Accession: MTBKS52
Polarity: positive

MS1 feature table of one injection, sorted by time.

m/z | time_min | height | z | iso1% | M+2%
535.512 | 15.30 | 1.8e1 | - | - | -
327.929 | 15.30 | 1.4e1 | - | - | -
550.533 | 15.31 | 4.2e1 | - | - | -
579.579 | 15.31 | 1.8e1 | - | - | -
661.657 | 15.31 | 1.7e1 | - | - | -
302.914 | 15.31 | 1.4e1 | - | - | -
265.260 | 15.31 | 5.2e1 | - | - | -
568.200 | 15.31 | 4.5e1 | - | - | -
562.541 | 15.31 | 3.5e1 | 1 | 54 | -
300.907 | 15.31 | 3.1e1 | - | - | -
599.425 | 15.31 | 2.5e1 | - | - | -
447.255 | 15.31 | 1.9e1 | - | - | -
103.958 | 15.31 | 1.8e1 | - | - | -
559.141 | 15.32 | 5.3e1 | 1 | 54 | -
142.993 | 15.32 | 4.3e1 | - | - | -
453.792 | 15.32 | 3.0e1 | - | - | -
601.432 | 15.32 | 2.6e1 | - | - | -
541.558 | 15.32 | 2.2e1 | - | - | -
495.479 | 15.32 | 1.9e1 | - | - | -
765.491 | 15.32 | 1.7e1 | - | - | -
441.332 | 15.33 | 4.6e1 | - | - | -
423.324 | 15.33 | 4.5e1 | - | - | -
508.493 | 15.33 | 4.4e1 | - | - | -
512.514 | 15.33 | 2.7e1 | - | - | -
539.214 | 15.33 | 2.5e1 | - | - | -
514.533 | 15.33 | 1.9e1 | - | - | -
518.477 | 15.33 | 1.7e1 | - | - | -
564.554 | 15.34 | 3.7e1 | - | - | -
568.574 | 15.34 | 3.3e1 | - | - | -
617.435 | 15.34 | 2.6e1 | - | - | -
137.969 | 15.34 | 2.5e1 | - | - | -
644.629 | 15.34 | 2.0e1 | - | - | -
799.538 | 15.34 | 1.9e1 | - | - | -
272.898 | 15.34 | 1.6e1 | - | - | -
299.901 | 15.34 | 1.5e1 | - | - | -
547.517 | 15.34 | 1.4e1 | - | - | -
608.615 | 15.35 | 3.8e1 | - | - | -
507.271 | 15.35 | 3.2e1 | - | - | -
632.618 | 15.35 | 2.8e1 | - | - | -
563.541 | 15.35 | 2.3e1 | - | - | -
553.559 | 15.35 | 1.6e1 | - | - | -
664.681 | 15.35 | 1.4e1 | - | - | -
243.891 | 15.36 | 6.6e1 | - | - | -
828.540 | 15.36 | 4.8e1 | - | - | -
145.963 | 15.36 | 4.1e1 | - | - | -
624.646 | 15.36 | 2.5e1 | - | - | -
224.992 | 15.36 | 1.9e1 | - | - | -
178.997 | 15.36 | 1.7e1 | - | - | -
645.616 | 15.36 | 1.6e1 | - | - | -
158.966 | 15.37 | 4.6e1 | - | - | -
600.421 | 15.37 | 4.3e1 | - | - | -
101.011 | 15.37 | 3.8e1 | - | - | -
610.636 | 15.37 | 2.7e1 | - | - | -
286.910 | 15.37 | 2.3e1 | - | - | -
492.457 | 15.37 | 2.0e1 | - | - | -
282.912 | 15.37 | 1.8e1 | - | - | -
577.561 | 15.37 | 1.8e1 | - | - | -
635.631 | 15.37 | 1.8e1 | - | - | -
111.972 | 15.37 | 1.7e1 | - | - | -
618.604 | 15.37 | 3.5e1 | 1 | 40 | -
534.517 | 15.37 | 3.4e1 | - | - | -
594.593 | 15.37 | 3.0e1 | - | - | -
224.997 | 15.37 | 2.1e1 | - | - | -
633.447 | 15.37 | 1.9e1 | - | - | -
591.584 | 15.37 | 1.9e1 | - | - | -
513.531 | 15.37 | 1.6e1 | - | - | -
590.572 | 15.38 | 3.8e1 | - | - | -
586.536 | 15.38 | 2.4e1 | - | - | -
498.501 | 15.38 | 2.3e1 | - | - | -
535.505 | 15.38 | 1.8e1 | - | - | -
154.971 | 15.38 | 1.8e1 | - | - | -
786.493 | 15.38 | 1.8e1 | - | - | -
496.488 | 15.39 | 3.4e1 | - | - | -
565.560 | 15.39 | 2.6e1 | - | - | -
541.208 | 15.39 | 2.2e1 | - | - | -
506.474 | 15.39 | 2.0e1 | - | - | -
527.543 | 15.39 | 2.0e1 | - | - | -
552.561 | 15.40 | 4.6e1 | - | - | -
592.581 | 15.40 | 4.1e1 | - | - | -
245.886 | 15.40 | 3.2e1 | - | - | -
114.018 | 15.40 | 3.2e1 | - | - | -
544.487 | 15.40 | 1.5e1 | - | - | -
341.934 | 15.41 | 5.0e1 | - | - | -
606.596 | 15.41 | 4.2e1 | - | - | -
540.561 | 15.41 | 3.8e1 | - | - | -
338.352 | 15.41 | 3.5e1 | - | - | -
182.195 | 15.41 | 2.6e1 | - | - | -
539.551 | 15.41 | 2.5e1 | - | - | -
549.525 | 15.41 | 1.6e1 | - | - | -
136.025 | 15.41 | 1.5e1 | - | - | -
494.475 | 15.42 | 2.8e1 | - | - | -
284.922 | 15.42 | 2.8e1 | - | - | -
551.537 | 15.42 | 2.6e1 | - | - | -
728.499 | 15.42 | 2.2e1 | - | - | -
572.529 | 15.42 | 1.9e1 | - | - | -
496.479 | 15.42 | 4.3e1 | - | - | -
632.613 | 15.42 | 3.0e1 | - | - | -
582.607 | 15.42 | 3.0e1 | - | - | -
799.542 | 15.42 | 2.0e1 | - | - | -
302.909 | 15.42 | 1.7e1 | - | - | -
649.656 | 15.42 | 1.6e1 | - | - | -
165.993 | 15.43 | 4.6e1 | - | - | -
510.511 | 15.43 | 4.3e1 | - | - | -
604.586 | 15.43 | 3.9e1 | - | - | -
453.792 | 15.43 | 3.8e1 | - | - | -
300.915 | 15.43 | 2.8e1 | - | - | -
100.963 | 15.43 | 2.0e1 | - | - | -
102.131 | 15.43 | 1.4e1 | - | - | -
588.550 | 15.44 | 3.0e1 | - | - | -
828.516 | 15.44 | 2.1e1 | - | - | -
113.519 | 15.44 | 1.5e1 | - | - | -
620.608 | 15.45 | 3.1e1 | - | - | -
610.628 | 15.45 | 2.8e1 | - | - | -
775.473 | 15.45 | 2.2e1 | - | - | -
676.678 | 15.45 | 2.0e1 | - | - | -
555.569 | 15.45 | 1.7e1 | - | - | -
611.652 | 15.45 | 1.5e1 | - | - | -
733.467 | 15.46 | 3.5e1 | - | - | -
656.635 | 15.46 | 2.2e1 | - | - | -
538.538 | 15.47 | 5.4e1 | - | - | -
341.942 | 15.47 | 4.1e1 | - | - | -
146.986 | 15.47 | 2.9e1 | - | - | -
546.503 | 15.47 | 2.4e1 | - | - | -
595.614 | 15.47 | 2.3e1 | - | - | -
525.518 | 15.47 | 2.2e1 | - | - | -
535.515 | 15.47 | 1.9e1 | - | - | -
601.560 | 15.47 | 1.8e1 | - | - | -
702.561 | 15.47 | 1.6e1 | - | - | -
300.911 | 15.48 | 3.6e1 | - | - | -
644.620 | 15.48 | 2.7e1 | - | - | -
579.566 | 15.48 | 2.6e1 | - | - | -
110.523 | 15.48 | 2.4e1 | - | - | -
542.569 | 15.48 | 2.0e1 | - | - | -
564.560 | 15.48 | 5.0e1 | - | - | -
636.636 | 15.48 | 2.8e1 | - | - | -
642.605 | 15.48 | 2.4e1 | - | - | -
136.027 | 15.48 | 2.2e1 | - | - | -
652.662 | 15.48 | 1.9e1 | - | - | -
506.481 | 15.48 | 1.8e1 | - | - | -
458.844 | 15.48 | 1.8e1 | - | - | -
103.959 | 15.48 | 1.7e1 | - | - | -
536.526 | 15.49 | 5.5e1 | - | - | -
729.432 | 15.49 | 5.0e1 | - | - | -
592.582 | 15.49 | 4.4e1 | - | - | -
567.571 | 15.49 | 2.7e1 | - | - | -
624.658 | 15.49 | 2.7e1 | 1 | 56 | -
480.457 | 15.49 | 2.1e1 | - | - | -
561.528 | 15.49 | 1.6e1 | - | - | -
447.260 | 15.49 | 1.4e1 | - | - | -
578.568 | 15.50 | 5.7e1 | - | - | -
524.525 | 15.50 | 4.7e1 | - | - | -
566.574 | 15.50 | 4.3e1 | - | - | -
540.549 | 15.50 | 4.3e1 | - | - | -
724.462 | 15.50 | 3.6e1 | - | - | -
313.281 | 15.50 | 2.8e1 | - | - | -
646.635 | 15.50 | 2.4e1 | - | - | -
644.610 | 15.50 | 2.2e1 | - | - | -
137.968 | 15.50 | 2.2e1 | - | - | -
725.479 | 15.50 | 1.6e1 | - | - | -
542.580 | 15.50 | 1.6e1 | - | - | -
445.332 | 15.50 | 1.5e1 | - | - | -
590.573 | 15.51 | 4.8e1 | - | - | -
546.514 | 15.51 | 2.6e1 | - | - | -
354.935 | 15.51 | 2.5e1 | - | - | -
619.608 | 15.51 | 2.2e1 | - | - | -
286.916 | 15.51 | 2.0e1 | - | - | -
495.488 | 15.51 | 1.4e1 | - | - | -
562.535 | 15.52 | 5.8e1 | 1 | 39 | -
602.437 | 15.52 | 1.5e1 | - | - | -
442.339 | 15.53 | 5.4e1 | - | - | -
568.584 | 15.53 | 4.1e1 | - | - | -
142.994 | 15.53 | 3.4e1 | - | - | -
624.648 | 15.53 | 3.3e1 | - | - | -
658.637 | 15.53 | 2.9e1 | - | - | -
530.465 | 15.53 | 1.4e1 | - | - | -
620.615 | 15.53 | 4.4e1 | - | - | -
178.995 | 15.53 | 1.9e1 | - | - | -
928.233 | 15.53 | 1.8e1 | - | - | -
555.580 | 15.53 | 1.7e1 | - | - | -
128.955 | 15.53 | 1.6e1 | - | - | -
109.523 | 15.53 | 1.5e1 | - | - | -
524.520 | 15.54 | 5.3e1 | - | - | -
484.491 | 15.54 | 2.5e1 | - | - | -
286.902 | 15.54 | 2.2e1 | - | - | -
621.634 | 15.54 | 2.0e1 | - | - | -
638.654 | 15.54 | 2.0e1 | - | - | -
600.558 | 15.54 | 1.9e1 | - | - | -
672.657 | 15.54 | 1.7e1 | - | - | -
596.618 | 15.55 | 3.8e1 | - | - | -
520.489 | 15.55 | 3.3e1 | - | - | -
602.573 | 15.55 | 3.0e1 | - | - | -
648.655 | 15.55 | 3.0e1 | - | - | -
593.599 | 15.55 | 2.5e1 | - | - | -
156.996 | 15.55 | 2.1e1 | - | - | -
482.473 | 15.55 | 2.0e1 | - | - | -
167.994 | 15.55 | 1.9e1 | - | - | -
342.927 | 15.55 | 1.8e1 | - | - | -
523.515 | 15.55 | 1.8e1 | - | - | -
587.521 | 15.55 | 1.6e1 | - | - | -
519.473 | 15.55 | 1.4e1 | - | - | -
453.800 | 15.56 | 2.8e1 | - | - | -
110.522 | 15.56 | 2.2e1 | - | - | -
676.693 | 15.56 | 1.9e1 | - | - | -
647.629 | 15.56 | 1.8e1 | - | - | -
241.888 | 15.57 | 4.6e1 | - | - | -
565.572 | 15.57 | 2.0e1 | - | - | -
492.463 | 15.57 | 1.8e1 | - | - | -
341.937 | 15.58 | 5.1e1 | - | - | -
524.529 | 15.58 | 4.6e1 | - | - | -
600.567 | 15.58 | 2.5e1 | - | - | -
327.928 | 15.58 | 1.5e1 | - | - | -
554.570 | 15.58 | 4.3e1 | - | - | -
115.968 | 15.58 | 4.1e1 | - | - | -
623.628 | 15.58 | 1.9e1 | - | - | -
186.980 | 15.59 | 6.4e1 | - | - | -
592.587 | 15.59 | 5.7e1 | - | - | -
620.624 | 15.59 | 4.2e1 | - | - | -
512.523 | 15.59 | 3.4e1 | - | - | -
498.508 | 15.59 | 2.9e1 | - | - | -
581.595 | 15.59 | 2.8e1 | - | - | -
453.794 | 15.59 | 2.4e1 | - | - | -
103.957 | 15.59 | 2.3e1 | - | - | -
605.597 | 15.59 | 2.0e1 | - | - | -
117.962 | 15.59 | 1.6e1 | - | - | -
684.648 | 15.59 | 1.4e1 | - | - | -
649.420 | 15.60 | 3.9e1 | - | - | -
586.540 | 15.60 | 2.8e1 | - | - | -
518.476 | 15.60 | 2.0e1 | - | - | -
690.695 | 15.60 | 1.7e1 | - | - | -
452.302 | 15.60 | 1.7e1 | - | - | -
615.420 | 15.61 | 6.5e1 | - | - | -
383.268 | 15.61 | 5.4e1 | - | - | -
317.217 | 15.61 | 4.4e1 | - | - | -
522.503 | 15.61 | 3.7e1 | - | - | -
381.247 | 15.61 | 3.5e1 | - | - | -
300.911 | 15.61 | 3.1e1 | - | - | -
650.428 | 15.61 | 2.9e1 | - | - | -
508.501 | 15.61 | 2.8e1 | - | - | -
316.210 | 15.61 | 2.6e1 | - | - | -
483.485 | 15.61 | 1.6e1 | - | - | -
633.427 | 15.62 | 5.8e1 | - | - | -
158.968 | 15.62 | 3.4e1 | - | - | -
435.295 | 15.62 | 3.3e1 | 1 | 40 | -
451.285 | 15.62 | 3.2e1 | - | - | -
676.676 | 15.62 | 2.3e1 | - | - | -
656.614 | 15.62 | 2.1e1 | - | - | -
540.560 | 15.63 | 4.5e1 | - | - | -
181.126 | 15.63 | 3.9e1 | - | - | -
574.540 | 15.63 | 3.7e1 | - | - | -
534.507 | 15.63 | 3.6e1 | - | - | -
146.983 | 15.63 | 3.6e1 | - | - | -
165.992 | 15.63 | 3.3e1 | - | - | -
451.292 | 15.63 | 3.1e1 | - | - | -
429.411 | 15.63 | 2.4e1 | - | - | -
286.909 | 15.63 | 2.0e1 | - | - | -
552.555 | 15.64 | 5.3e1 | - | - | -
660.655 | 15.64 | 3.2e1 | - | - | -
646.644 | 15.64 | 2.7e1 | - | - | -
524.522 | 15.64 | 4.8e1 | - | - | -
648.644 | 15.64 | 3.8e1 | - | - | -
284.921 | 15.64 | 2.8e1 | - | - | -
558.509 | 15.64 | 2.3e1 | - | - | -
664.689 | 15.64 | 2.1e1 | - | - | -
602.576 | 15.65 | 3.8e1 | - | - | -
596.620 | 15.65 | 3.8e1 | - | - | -
140.962 | 15.65 | 2.2e1 | - | - | -
606.599 | 15.66 | 5.4e1 | - | - | -
610.634 | 15.66 | 3.2e1 | - | - | -
630.606 | 15.66 | 3.1e1 | - | - | -
565.554 | 15.66 | 2.9e1 | - | - | -
927.262 | 15.66 | 2.9e1 | - | - | -
313.916 | 15.66 | 2.6e1 | - | - | -
644.611 | 15.66 | 2.6e1 | - | - | -
605.583 | 15.66 | 2.5e1 | - | - | -
600.575 | 15.66 | 2.2e1 | - | - | -
631.613 | 15.66 | 2.2e1 | - | - | -
631.427 | 15.66 | 2.1e1 | - | - | -
514.542 | 15.66 | 1.8e1 | - | - | -
675.650 | 15.66 | 1.5e1 | - | - | -
113.968 | 15.67 | 6.4e1 | - | - | -
592.588 | 15.67 | 5.2e1 | - | - | -
568.587 | 15.67 | 4.2e1 | 1 | 48 | -
614.574 | 15.67 | 3.4e1 | - | - | -
182.194 | 15.67 | 2.3e1 | - | - | -
154.996 | 15.67 | 2.0e1 | - | - | -
485.266 | 15.67 | 1.4e1 | - | - | -
698.662 | 15.67 | 1.4e1 | - | - | -
540.554 | 15.68 | 4.5e1 | 1 | 45 | -
575.543 | 15.68 | 1.6e1 | - | - | -
511.520 | 15.68 | 1.5e1 | - | - | -
550.540 | 15.69 | 5.8e1 | - | - | -
112.520 | 15.69 | 5.6e1 | - | - | -
103.961 | 15.69 | 2.8e1 | - | - | -
549.418 | 15.69 | 2.8e1 | - | - | -
429.409 | 15.69 | 2.3e1 | - | - | -
652.687 | 15.69 | 1.9e1 | - | - | -
518.467 | 15.69 | 1.7e1 | - | - | -
287.901 | 15.69 | 1.6e1 | - | - | -
136.025 | 15.69 | 1.4e1 | - | - | -
144.988 | 15.69 | 6.6e1 | - | - | -
566.452 | 15.69 | 3.5e1 | - | - | -
618.608 | 15.69 | 3.4e1 | - | - | -
565.560 | 15.69 | 3.2e1 | - | - | -
506.487 | 15.69 | 2.7e1 | - | - | -
482.466 | 15.69 | 2.3e1 | - | - | -
589.559 | 15.69 | 2.1e1 | - | - | -
688.675 | 15.69 | 2.0e1 | - | - | -
622.643 | 15.70 | 3.9e1 | - | - | -
650.662 | 15.70 | 3.4e1 | - | - | -
587.390 | 15.70 | 1.9e1 | - | - | -
666.692 | 15.70 | 1.8e1 | - | - | -
507.274 | 15.70 | 1.7e1 | - | - | -
471.267 | 15.70 | 1.7e1 | - | - | -
608.621 | 15.71 | 4.9e1 | - | - | -
605.593 | 15.71 | 2.6e1 | - | - | -
486.269 | 15.71 | 2.2e1 | - | - | -
111.981 | 15.71 | 1.7e1 | - | - | -
241.891 | 15.72 | 3.9e1 | - | - | -
551.545 | 15.72 | 3.0e1 | - | - | -
674.668 | 15.72 | 2.6e1 | - | - | -
124.969 | 15.72 | 1.6e1 | - | - | -
337.277 | 15.72 | 1.6e1 | - | - | -
576.555 | 15.73 | 6.2e1 | - | - | -
524.530 | 15.73 | 5.1e1 | - | - | -
618.596 | 15.73 | 4.2e1 | - | - | -
146.984 | 15.73 | 3.9e1 | - | - | -
600.557 | 15.73 | 3.0e1 | 1 | 54 | -
497.495 | 15.73 | 1.4e1 | - | - | -
937.602 | 15.74 | 5.4e1 | - | - | -
588.550 | 15.74 | 3.9e1 | - | - | -
520.494 | 15.74 | 3.7e1 | - | - | -
165.995 | 15.74 | 3.0e1 | - | - | -
619.609 | 15.74 | 2.5e1 | - | - | -
664.675 | 15.74 | 1.9e1 | - | - | -
470.474 | 15.74 | 1.8e1 | - | - | -
500.509 | 15.74 | 1.7e1 | - | - | -
140.998 | 15.75 | 6.0e1 | - | - | -
507.478 | 15.75 | 1.7e1 | - | - | -
604.590 | 15.75 | 5.4e1 | - | - | -
594.599 | 15.75 | 5.0e1 | - | - | -
522.510 | 15.75 | 4.8e1 | - | - | -
616.581 | 15.75 | 3.6e1 | - | - | -
662.651 | 15.75 | 2.7e1 | - | - | -
539.534 | 15.75 | 2.4e1 | - | - | -
365.274 | 15.75 | 2.4e1 | - | - | -
647.634 | 15.75 | 2.0e1 | - | - | -
570.469 | 15.75 | 1.9e1 | - | - | -
385.359 | 15.75 | 1.9e1 | - | - | -
453.791 | 15.75 | 1.8e1 | - | - | -
601.436 | 15.76 | 4.9e1 | - | - | -
617.441 | 15.76 | 3.8e1 | - | - | -
624.643 | 15.76 | 3.2e1 | - | - | -
672.644 | 15.76 | 2.6e1 | - | - | -
704.710 | 15.76 | 2.0e1 | - | - | -
140.961 | 15.76 | 1.5e1 | - | - | -
634.634 | 15.77 | 4.4e1 | - | - | -
622.633 | 15.77 | 3.9e1 | - | - | -
581.586 | 15.77 | 3.0e1 | - | - | -
541.551 | 15.77 | 2.7e1 | - | - | -
633.626 | 15.77 | 2.3e1 | - | - | -
163.996 | 15.77 | 2.0e1 | - | - | -
928.260 | 15.77 | 1.9e1 | - | - | -
927.248 | 15.77 | 1.8e1 | - | - | -
112.090 | 15.77 | 1.6e1 | - | - | -
773.522 | 15.77 | 1.5e1 | - | - | -
550.534 | 15.78 | 6.0e1 | - | - | -
588.560 | 15.78 | 4.6e1 | - | - | -
512.518 | 15.78 | 3.9e1 | - | - | -
596.613 | 15.78 | 3.5e1 | - | - | -
577.559 | 15.78 | 3.1e1 | - | - | -
553.568 | 15.78 | 2.7e1 | - | - | -
525.525 | 15.78 | 2.3e1 | - | - | -
652.681 | 15.78 | 1.8e1 | - | - | -
396.235 | 15.79 | 6.6e1 | - | - | -
223.996 | 15.79 | 6.3e1 | - | - | -
538.538 | 15.79 | 6.3e1 | - | - | -
975.584 | 15.79 | 5.7e1 | 1 | 71 | -
604.584 | 15.79 | 5.3e1 | - | - | -
534.508 | 15.79 | 4.3e1 | - | - | -
616.594 | 15.79 | 3.9e1 | - | - | -
605.585 | 15.79 | 3.5e1 | - | - | -
611.468 | 15.79 | 2.3e1 | - | - | -
556.588 | 15.79 | 1.9e1 | - | - | -
491.432 | 15.79 | 1.4e1 | - | - | -
384.359 | 15.80 | 4.7e1 | - | - | -
582.600 | 15.80 | 4.3e1 | - | - | -
567.576 | 15.80 | 3.5e1 | - | - | -
614.573 | 15.80 | 2.9e1 | - | - | -
637.385 | 15.80 | 2.2e1 | - | - | -
182.198 | 15.80 | 2.2e1 | - | - | -
492.456 | 15.80 | 1.6e1 | - | - | -
354.201 | 15.80 | 6.5e1 | - | - | -
554.573 | 15.80 | 5.9e1 | - | - | -
293.251 | 15.80 | 5.0e1 | - | - | -
407.335 | 15.80 | 4.3e1 | - | - | -
399.221 | 15.80 | 3.7e1 | - | - | -
644.618 | 15.80 | 2.9e1 | - | - | -
905.555 | 15.80 | 2.7e1 | - | - | -
971.601 | 15.80 | 2.7e1 | - | - | -
549.529 | 15.80 | 2.3e1 | - | - | -
